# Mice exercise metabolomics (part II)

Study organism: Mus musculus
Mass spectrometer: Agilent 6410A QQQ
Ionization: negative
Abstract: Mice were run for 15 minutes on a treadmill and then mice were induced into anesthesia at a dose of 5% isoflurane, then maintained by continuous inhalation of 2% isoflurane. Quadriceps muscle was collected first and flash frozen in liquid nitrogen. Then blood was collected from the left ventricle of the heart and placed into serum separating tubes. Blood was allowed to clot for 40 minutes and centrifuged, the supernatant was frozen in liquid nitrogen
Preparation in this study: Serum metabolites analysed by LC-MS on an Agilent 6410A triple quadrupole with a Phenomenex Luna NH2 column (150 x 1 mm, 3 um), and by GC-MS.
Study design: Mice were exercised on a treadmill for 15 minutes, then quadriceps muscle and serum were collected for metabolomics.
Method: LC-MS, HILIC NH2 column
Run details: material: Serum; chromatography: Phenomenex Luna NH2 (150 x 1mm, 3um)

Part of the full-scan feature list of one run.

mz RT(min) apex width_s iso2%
289.913 17.86 1.3e3 16 -
164.842 17.86 9.1e2 30 -
198.962 17.86 8.8e2 26 -
270.945 17.86 8.3e2 14 -
513.299 17.86 7.9e2 107 -
294.896 17.86 7.6e2 18 -
299.826 17.87 1.5e3 14 -
259.929 17.87 1.1e3 12 -
155.953 17.87 1.0e3 10 -
171.143 17.87 9.5e2 17 -
196.912 17.89 1.9e3 11 -
297.828 17.89 1.7e3 30 -
290.912 17.89 1.3e3 42 -
332.921 17.89 1.0e3 8 -
250.986 17.91 1.1e3 37 -
357.002 17.91 7.4e2 39 -
59.017 17.91 7.2e2 10 -
174.958 17.92 1.4e3 8 -
365.894 17.92 9.8e2 40 -
276.938 17.94 8.6e2 17 -
136.896 17.94 8.4e2 37 -
209.073 17.94 8.3e2 19 -
257.826 17.96 2.1e3 31 -
477.266 17.96 9.7e2 14 -
442.873 17.96 9.2e2 47 -
257.929 17.97 1.3e3 10 -
259.819 17.97 9.8e2 9 -
132.871 17.97 7.7e2 12 -
489.278 17.99 1.9e3 9 -
339.036 17.99 1.1e3 10 -
211.938 17.99 1.0e3 9 -
444.249 17.99 9.0e2 27 -
121.034 17.99 8.6e2 41 -
327.021 18.01 1.0e3 21 -
194.909 18.02 2.0e3 8 -
221.845 18.02 1.3e3 7 -
164.838 18.02 8.1e2 9 -
195.034 18.02 7.5e2 7 -
283.267 18.04 2.3e3 6 -
157.126 18.04 1.6e3 9 -
314.909 18.04 1.6e3 21 -
313.910 18.04 1.2e3 7 -
501.268 18.04 1.2e3 24 -
338.901 18.04 9.6e2 17 -
335.907 18.06 1.3e3 65 -
313.915 18.06 9.9e2 32 -
195.038 18.07 9.1e2 7 -
515.284 18.07 8.2e2 40 -
366.892 18.09 2.2e3 83 -
214.920 18.09 2.1e3 20 -
173.963 18.09 1.7e3 33 -
260.926 18.09 9.3e2 21 -
339.043 18.11 1.0e3 6 -
255.829 18.12 2.1e3 15 -
268.907 18.12 1.4e3 25 -
249.043 18.14 2.3e3 27 -
396.872 18.14 1.5e3 15 -
143.112 18.14 1.1e3 64 -
208.077 18.14 9.5e2 33 -
248.050 18.14 8.2e2 14 -
221.847 18.16 1.1e3 10 -
156.951 18.16 8.4e2 21 -
261.062 18.17 1.5e3 21 -
256.242 18.17 1.1e3 41 -
157.129 18.19 1.7e3 25 -
289.915 18.19 1.5e3 22 -
333.804 18.19 8.3e2 30 -
489.283 18.21 1.7e3 33 -
174.961 18.22 1.8e3 33 -
314.912 18.26 1.8e3 7 -
196.910 18.26 1.7e3 18 -
176.049 18.26 1.4e3 139 -
311.913 18.26 1.4e3 74 -
212.936 18.26 1.2e3 25 -
209.070 18.26 8.9e2 24 -
294.897 18.26 7.8e2 12 -
161.849 18.27 7.6e2 6 -
219.851 18.29 1.5e3 57 -
299.824 18.29 1.4e3 30 -
257.931 18.29 1.3e3 22 -
332.922 18.29 1.0e3 27 -
352.863 18.29 9.5e2 57 -
270.941 18.29 9.2e2 26 -
330.923 18.31 2.1e3 13 -
285.105 18.31 1.1e3 26 -
449.294 18.31 1.0e3 166 -
198.959 18.31 7.7e2 12 -
260.922 18.31 7.6e2 8 -
134.896 18.32 1.6e3 6 -
339.036 18.32 1.0e3 15 -
164.839 18.32 7.8e2 14 -
283.268 18.36 2.1e3 22 -
515.288 18.36 8.0e2 39 -
255.827 18.37 2.0e3 22 -
141.022 18.37 7.9e2 9 -
297.827 18.41 2.1e3 61 -
214.918 18.41 2.0e3 47 -
272.887 18.41 1.3e3 35 -
250.983 18.41 9.2e2 32 -
289.916 18.42 1.6e3 9 -
221.850 18.42 9.9e2 12 -
285.101 18.46 1.3e3 10 -
274.881 18.46 7.8e2 9 -
333.803 18.46 7.1e2 8 -
261.061 18.47 1.4e3 64 -
257.822 18.49 2.0e3 17 -
335.905 18.49 1.6e3 34 -
259.925 18.49 1.1e3 58 -
195.036 18.49 8.5e2 97 -
248.050 18.49 8.1e2 17 -
136.939 18.51 2.2e3 16 -
199.810 18.51 1.6e3 78 -
461.275 18.51 1.4e3 26 -
212.933 18.51 1.2e3 6 -
442.869 18.51 1.0e3 37 -
463.269 18.51 8.3e2 30 -
293.900 18.52 7.4e2 13 -
330.923 18.54 2.2e3 19 -
297.824 18.54 2.1e3 9 -
198.957 18.54 9.6e2 7 -
365.892 18.54 9.5e2 21 -
313.911 18.54 9.0e2 11 -
1033.987 18.54 8.7e2 28 -
233.063 18.54 7.4e2 8 -
314.907 18.56 1.6e3 15 -
477.268 18.56 1.1e3 58 -
156.950 18.56 8.8e2 25 -
620.025 18.57 1.0e3 9 -
661.373 18.57 7.1e2 121 -
620.018 18.59 1.1e3 8 -
208.074 18.61 9.6e2 57 -
256.240 18.64 1.1e3 59 -
209.070 18.64 1.0e3 19 -
111.014 18.64 7.8e2 11 -
211.933 18.66 1.1e3 19 -
477.273 18.66 9.5e2 13 -
326.030 18.66 7.4e2 15 -
473.277 18.67 7.7e2 7 -
289.912 18.69 1.6e3 30 -
299.825 18.69 1.3e3 25 -
301.018 18.69 1.3e3 9 -
501.268 18.69 1.2e3 96 -
378.993 18.69 1.1e3 9 -
411.080 18.69 1.1e3 18 -
260.921 18.69 8.2e2 10 -
248.975 18.71 2.1e3 27 -
221.848 18.71 1.2e3 33 -
313.910 18.71 1.0e3 7 -
59.018 18.71 1.0e3 84 -
259.820 18.71 9.9e2 28 -
212.933 18.71 9.9e2 4 -
293.999 18.71 9.8e2 15 -
115.080 18.71 9.3e2 56 -
257.927 18.72 1.4e3 4 -
371.979 18.72 1.2e3 11 -
134.899 18.74 1.5e3 27 -
270.944 18.74 7.7e2 8 -
366.890 18.76 2.0e3 29 -
196.907 18.76 1.8e3 75 -
155.951 18.77 1.3e3 17 -
129.024 18.77 8.8e2 20 -
157.128 18.79 1.6e3 30 -
219.849 18.79 1.4e3 30 -
257.931 18.79 1.3e3 8 -
461.275 18.79 1.2e3 51 -
268.906 18.81 1.4e3 43 -
173.962 18.82 2.0e3 25 -
397.871 18.82 7.3e2 28 -
272.891 18.84 1.3e3 19 -
211.937 18.84 1.2e3 24 -
274.885 18.84 1.2e3 16 -
276.939 18.86 9.1e2 6 -
255.826 18.87 2.1e3 29 -
193.059 18.87 9.7e2 32 -
366.895 18.89 1.8e3 15 -
171.143 18.89 9.3e2 23 -
248.049 18.89 7.5e2 44 -
194.911 18.91 1.9e3 31 -
337.903 18.91 1.4e3 124 -
290.913 18.91 1.1e3 26 -
164.840 18.91 8.2e2 68 -
325.025 18.92 1.2e3 16 -
257.928 18.94 1.6e3 10 -
352.860 18.94 8.2e2 19 -
314.908 18.96 1.8e3 27 -
212.937 18.96 1.1e3 16 -
365.894 18.96 9.4e2 19 -
515.287 18.96 7.2e2 24 -
503.280 18.97 1.9e3 114 -
289.916 18.97 1.1e3 4 -
156.951 18.97 8.1e2 15 -
294.895 18.97 7.9e2 33 -
250.987 18.99 8.6e2 6 -
270.944 18.99 7.9e2 8 -
444.244 19.02 1.0e3 121 -
274.891 19.02 8.8e2 6 -
339.039 19.04 9.7e2 43 -
255.824 19.06 2.2e3 6 -
366.888 19.06 1.9e3 7 -
433.298 19.06 1.5e3 49 -
